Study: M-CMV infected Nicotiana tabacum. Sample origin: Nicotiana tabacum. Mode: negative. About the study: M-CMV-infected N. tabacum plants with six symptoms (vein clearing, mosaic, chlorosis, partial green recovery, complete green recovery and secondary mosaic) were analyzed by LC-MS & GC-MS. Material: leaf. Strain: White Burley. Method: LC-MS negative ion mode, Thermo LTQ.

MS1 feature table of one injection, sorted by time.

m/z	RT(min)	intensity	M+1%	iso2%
399.2	5.21	2.3e3	-	-
489.4	5.21	2.3e3	-	-
727.5	5.21	2.1e3	-	-
690.8	5.21	2.0e3	-	-
415.3	5.21	1.9e3	-	-
383.3	5.21	1.9e3	-	-
412.3	5.21	1.8e3	-	-
661.0	5.21	1.5e3	-	-
142.4	5.21	1.3e3	-	-
695.6	5.21	1.2e3	-	-
570.2	5.21	1.2e3	-	-
438.5	5.21	7.4e2	-	-
441.3	5.21	7.1e2	-	-
304.5	5.21	6.4e2	-	-
726.7	5.21	5.8e2	-	-
110.1	5.21	4.8e2	-	-
369.4	5.22	2.0e3	-	-
902.4	5.22	1.7e3	-	-
666.9	5.22	1.4e3	-	-
451.4	5.22	1.2e3	-	-
549.2	5.22	1.2e3	-	-
455.5	5.22	1.1e3	-	-
900.6	5.22	8.7e2	-	-
402.2	5.22	8.0e2	-	-
472.8	5.22	7.6e2	-	-
513.4	5.22	7.3e2	-	-
689.5	5.22	7.3e2	-	-
556.2	5.23	1.1e3	-	-
797.6	5.23	1.1e3	-	-
904.0	5.23	1.0e3	-	-
679.1	5.23	8.3e2	-	-
881.7	5.24	3.3e3	-	-
657.3	5.24	2.8e3	-	-
467.4	5.24	1.1e3	-	-
274.3	5.24	1.1e3	-	-
537.2	5.25	4.4e3	40	-
813.2	5.25	1.6e3	-	-
655.7	5.25	1.5e3	-	-
656.7	5.25	1.5e3	-	-
839.7	5.25	1.3e3	-	-
707.7	5.25	1.1e3	-	-
592.7	5.25	2.7e3	-	-
778.5	5.25	1.4e3	-	-
822.4	5.25	1.2e3	-	-
874.9	5.25	1.2e3	-	-
491.4	5.25	1.0e3	-	-
530.4	5.25	9.2e2	-	-
685.6	5.25	8.2e2	-	-
741.6	5.25	7.7e2	-	-
769.6	5.25	5.8e2	-	-
323.4	5.26	4.0e3	-	-
131.1	5.26	2.7e3	-	-
826.5	5.26	1.8e3	-	-
529.3	5.26	1.5e3	-	-
465.5	5.26	1.3e3	-	-
126.1	5.26	1.1e3	-	-
501.4	5.26	9.1e2	-	-
457.4	5.26	7.9e2	-	-
156.2	5.26	7.6e2	-	-
384.5	5.27	2.6e3	-	-
866.4	5.27	2.1e3	-	-
160.4	5.27	1.7e3	-	-
477.6	5.27	1.3e3	-	-
414.5	5.27	1.2e3	-	-
691.2	5.27	1.1e3	-	-
220.3	5.27	9.6e2	-	-
708.8	5.27	8.7e2	-	-
855.6	5.28	4.3e3	-	-
285.4	5.28	2.7e3	-	-
420.6	5.28	8.7e2	-	-
435.4	5.28	7.7e2	-	-
881.3	5.29	2.5e3	-	-
725.8	5.29	1.8e3	-	-
604.3	5.29	1.2e3	-	-
449.4	5.29	1.1e3	-	-
582.3	5.29	1.1e3	-	-
838.3	5.29	7.5e2	-	-
233.3	5.29	2.8e3	-	-
611.4	5.29	2.0e3	-	-
613.6	5.29	1.1e3	-	-
894.4	5.29	7.4e2	-	-
352.6	5.30	4.1e3	-	-
505.5	5.30	3.2e3	-	-
365.3	5.30	2.9e3	25	-
627.8	5.30	2.5e3	65	-
358.4	5.30	2.4e3	-	-
226.4	5.30	2.4e3	-	-
397.7	5.30	2.4e3	-	-
931.8	5.30	2.2e3	-	-
710.6	5.30	1.7e3	-	-
292.3	5.30	1.7e3	-	-
880.4	5.30	1.6e3	-	-
840.7	5.30	1.5e3	-	-
934.9	5.30	1.4e3	-	-
556.4	5.30	1.4e3	-	-
156.5	5.30	1.3e3	-	-
878.4	5.30	1.2e3	-	-
721.7	5.30	1.1e3	-	-
306.4	5.30	1.0e3	-	-
712.8	5.30	9.7e2	-	-
474.5	5.30	8.7e2	-	-
370.5	5.30	8.4e2	-	-
525.5	5.30	6.0e2	-	-
657.2	5.31	3.9e3	-	-
357.3	5.31	3.5e3	-	-
652.8	5.31	2.2e3	-	-
705.2	5.31	1.8e3	-	-
526.7	5.31	1.8e3	-	-
672.8	5.31	1.7e3	-	-
742.8	5.31	1.3e3	-	-
439.5	5.31	9.7e2	-	-
243.3	5.32	4.1e3	18	-
866.0	5.32	3.9e3	-	-
237.4	5.32	3.2e3	-	-
698.4	5.32	2.9e3	-	-
949.2	5.32	1.8e3	-	-
694.8	5.32	1.6e3	-	-
740.9	5.32	1.4e3	-	-
493.5	5.32	9.7e2	-	-
716.6	5.32	8.3e2	-	-
736.7	5.32	7.5e2	-	-
428.3	5.33	4.4e3	44	-
873.5	5.33	4.3e3	-	-
970.5	5.33	4.0e3	-	-
113.0	5.33	3.6e3	-	-
943.6	5.33	3.5e3	-	-
860.2	5.33	3.0e3	-	-
947.1	5.33	3.0e3	-	-
765.6	5.33	2.0e3	-	-
945.6	5.33	1.7e3	-	-
464.5	5.33	1.2e3	-	-
304.4	5.33	1.1e3	-	-
908.2	5.33	9.6e2	-	-
729.7	5.33	9.6e2	-	-
503.5	5.33	8.1e2	-	-
584.1	5.33	8.0e2	-	-
289.3	5.33	7.5e2	-	-
619.4	5.33	7.4e2	-	-
396.7	5.33	2.8e3	-	-
827.3	5.33	1.6e3	-	-
569.5	5.33	1.4e3	-	-
631.3	5.33	1.3e3	60	-
679.9	5.33	1.1e3	-	-
754.8	5.33	8.8e2	-	-
195.2	5.33	8.2e2	-	-
305.4	5.34	2.1e3	-	-
892.0	5.34	1.9e3	-	-
929.5	5.34	1.1e3	-	-
621.1	5.35	4.0e3	29	-
821.4	5.35	2.3e3	-	-
878.7	5.35	1.1e3	-	-
722.9	5.36	2.1e3	-	-
865.6	5.36	2.0e3	-	-
394.4	5.36	1.6e3	-	-
757.0	5.36	1.5e3	47	-
413.4	5.36	1.3e3	-	-
894.1	5.36	1.1e3	-	-
713.3	5.36	1.1e3	-	-
247.1	5.36	7.0e2	-	-
395.1	5.36	4.5e3	-	-
374.3	5.36	4.4e3	-	-
375.2	5.36	4.4e3	31	-
577.6	5.36	3.4e3	51	-
888.7	5.36	1.9e3	-	-
414.8	5.36	1.7e3	-	-
648.6	5.36	1.4e3	-	-
579.6	5.36	1.4e3	-	-
613.3	5.36	1.4e3	-	-
474.5	5.36	1.4e3	-	-
836.5	5.36	1.2e3	-	-
665.6	5.36	1.1e3	-	-
491.5	5.36	7.7e2	-	-
649.3	5.37	2.7e3	-	-
148.2	5.37	2.0e3	-	-
695.2	5.37	1.6e3	-	-
389.3	5.37	1.5e3	-	-
220.3	5.37	1.3e3	-	-
849.1	5.37	8.1e2	-	-
911.4	5.37	7.0e2	-	-
481.5	5.38	3.7e3	-	-
641.6	5.38	2.9e3	-	-
406.4	5.38	2.7e3	-	-
717.0	5.38	2.3e3	-	-
830.4	5.38	2.3e3	-	-
809.5	5.38	2.3e3	-	-
512.5	5.38	1.7e3	-	-
275.3	5.38	1.6e3	-	-
478.5	5.38	1.6e3	-	-
461.4	5.38	1.5e3	-	-
777.8	5.38	1.2e3	-	-
421.5	5.39	4.4e3	-	-
431.4	5.39	4.4e3	25	-
587.5	5.39	4.3e3	-	-
439.5	5.39	2.7e3	-	-
314.3	5.39	2.6e3	-	-
338.4	5.39	2.3e3	-	-
377.2	5.39	1.9e3	-	-
838.5	5.39	1.8e3	-	-
913.6	5.39	1.7e3	-	-
893.4	5.39	1.7e3	-	-
